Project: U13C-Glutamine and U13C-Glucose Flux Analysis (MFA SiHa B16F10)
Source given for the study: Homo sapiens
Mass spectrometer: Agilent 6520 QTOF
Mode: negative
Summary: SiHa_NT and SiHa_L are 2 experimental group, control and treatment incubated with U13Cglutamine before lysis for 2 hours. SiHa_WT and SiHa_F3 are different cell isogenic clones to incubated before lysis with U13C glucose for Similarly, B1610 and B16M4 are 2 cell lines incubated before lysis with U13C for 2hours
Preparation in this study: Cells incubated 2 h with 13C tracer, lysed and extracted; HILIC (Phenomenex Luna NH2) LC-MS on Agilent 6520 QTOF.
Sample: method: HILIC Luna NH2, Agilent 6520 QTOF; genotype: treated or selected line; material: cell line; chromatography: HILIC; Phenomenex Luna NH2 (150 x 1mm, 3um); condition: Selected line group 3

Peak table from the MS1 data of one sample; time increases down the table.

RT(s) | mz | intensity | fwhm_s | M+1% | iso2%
1854 | 291.099 | 1.0e3 | 8 | - | -
1855 | 474.841 | 1.1e3 | 29 | - | -
1856 | 310.899 | 1.5e3 | 6 | - | -
1856 | 345.094 | 9.8e2 | 8 | - | -
1857 | 515.282 | 1.2e3 | 57 | - | -
1858 | 463.328 | 1.2e3 | 8 | - | -
1859 | 274.056 | 1.0e3 | 13 | - | -
1863 | 150.936 | 1.1e3 | 74 | - | -
1864 | 289.059 | 2.3e3 | 84 | - | -
1864 | 521.108 | 1.0e3 | 67 | - | -
1865 | 234.923 | 1.7e3 | 70 | - | -
1867 | 465.168 | 1.6e3 | 13 | - | -
1869 | 171.140 | 1.1e3 | 9 | - | -
1870 | 521.103 | 1.0e3 | 7 | - | -
1871 | 253.020 | 1.7e3 | 121 | - | -
1872 | 227.201 | 1.6e3 | 12 | - | -
1875 | 171.137 | 1.1e3 | 12 | - | -
1876 | 177.041 | 1.8e3 | 23 | - | -
1877 | 714.514 | 1.2e3 | 34 | 52 | -
1877 | 772.577 | 1.1e3 | 132 | - | -
1878 | 143.106 | 1.0e3 | 16 | - | -
1879 | 339.034 | 1.0e3 | 23 | - | -
1880 | 192.903 | 1.4e3 | 33 | - | -
1881 | 734.533 | 1.2e3 | 28 | 69 | 63
1882 | 227.199 | 1.4e3 | 16 | - | -
1882 | 192.069 | 1.1e3 | 82 | - | -
1882 | 345.092 | 1.0e3 | 12 | - | -
1882 | 267.148 | 1.0e3 | 33 | - | -
1883 | 177.038 | 1.7e3 | 8 | - | -
1883 | 291.105 | 1.1e3 | 8 | - | -
1884 | 227.201 | 1.4e3 | 50 | - | -
1884 | 327.027 | 1.4e3 | 42 | - | -
1885 | 134.972 | 1.2e3 | 107 | - | -
1885 | 345.084 | 1.1e3 | 5 | - | -
1886 | 274.052 | 1.2e3 | 48 | - | -
1886 | 463.326 | 1.1e3 | 21 | - | -
1886 | 851.616 | 1.0e3 | 28 | - | -
1887 | 249.030 | 2.2e3 | 7 | - | -
1887 | 465.150 | 1.7e3 | 22 | - | -
1887 | 407.154 | 1.2e3 | 18 | - | -
1888 | 723.495 | 1.0e3 | 35 | - | -
1890 | 141.016 | 1.3e3 | 111 | - | -
1890 | 327.023 | 1.3e3 | 9 | - | -
1891 | 822.585 | 1.6e3 | 106 | - | -
1891 | 968.000 | 1.1e3 | 87 | - | -
1892 | 306.072 | 1.1e3 | 10 | - | -
1893 | 192.067 | 1.2e3 | 9 | - | -
1894 | 851.618 | 1.1e3 | 18 | - | -
1895 | 306.076 | 1.2e3 | 22 | - | -
1897 | 327.028 | 1.4e3 | 10 | - | -
1899 | 345.087 | 1.1e3 | 6 | - | -
1900 | 882.589 | 1.6e3 | 108 | - | -
1901 | 120.034 | 1.2e3 | 12 | - | -
1901 | 286.101 | 1.0e3 | 31 | - | -
1902 | 291.102 | 1.1e3 | 8 | - | -
1903 | 209.068 | 1.1e3 | 37 | - | -
1903 | 821.586 | 1.0e3 | 54 | - | -
1903 | 1025.363 | 1.0e3 | 44 | - | -
1906 | 171.138 | 1.0e3 | 27 | - | -
1907 | 157.123 | 1.6e3 | 304 | - | -
1908 | 210.926 | 2.7e3 | 12 | - | -
1909 | 339.032 | 1.0e3 | 20 | - | -
1911 | 465.158 | 1.8e3 | 17 | - | -
1911 | 600.514 | 1.4e3 | 12 | - | -
1911 | 291.100 | 9.7e2 | 13 | - | -
1912 | 723.498 | 1.3e3 | 52 | - | -
1913 | 521.108 | 1.2e3 | 106 | - | -
1914 | 786.599 | 1.3e3 | 105 | - | -
1915 | 249.030 | 2.2e3 | 27 | - | -
1915 | 727.531 | 1.9e3 | 117 | - | -
1916 | 519.109 | 2.0e3 | 164 | - | -
1917 | 407.159 | 1.2e3 | 21 | - | -
1917 | 332.269 | 1.1e3 | 39 | - | -
1918 | 822.578 | 1.1e3 | 15 | - | -
1919 | 194.935 | 2.2e3 | 34 | - | -
1919 | 253.021 | 1.5e3 | 9 | - | -
1920 | 263.010 | 2.5e3 | 9 | - | -
1921 | 194.937 | 2.3e3 | 22 | - | -
1921 | 176.982 | 1.0e3 | 34 | - | -
1923 | 872.644 | 1.8e3 | 73 | - | -
1923 | 702.521 | 1.2e3 | 31 | 39 | -
1923 | 1024.363 | 1.1e3 | 81 | - | -
1924 | 263.007 | 2.7e3 | 11 | - | -
1924 | 289.063 | 1.7e3 | 4 | - | -
1926 | 233.045 | 2.1e3 | 28 | - | -
1926 | 683.590 | 1.1e3 | 49 | - | -
1926 | 150.937 | 1.1e3 | 9 | - | -
1927 | 875.628 | 1.1e3 | 47 | - | -
1928 | 285.046 | 1.9e3 | 267 | - | -
1928 | 389.309 | 1.2e3 | 28 | - | -
1928 | 851.622 | 1.0e3 | 9 | - | -
1930 | 874.626 | 2.1e3 | 184 | - | -
1930 | 684.592 | 1.3e3 | 139 | - | -
1930 | 1023.362 | 1.2e3 | 100 | - | -
1931 | 210.927 | 2.2e3 | 7 | - | -
1932 | 192.903 | 1.2e3 | 30 | - | -
1933 | 263.010 | 2.3e3 | 44 | - | -
1933 | 326.029 | 1.3e3 | 11 | - | -
1933 | 286.103 | 9.9e2 | 26 | - | -
1934 | 792.543 | 2.2e3 | 49 | 60 | -
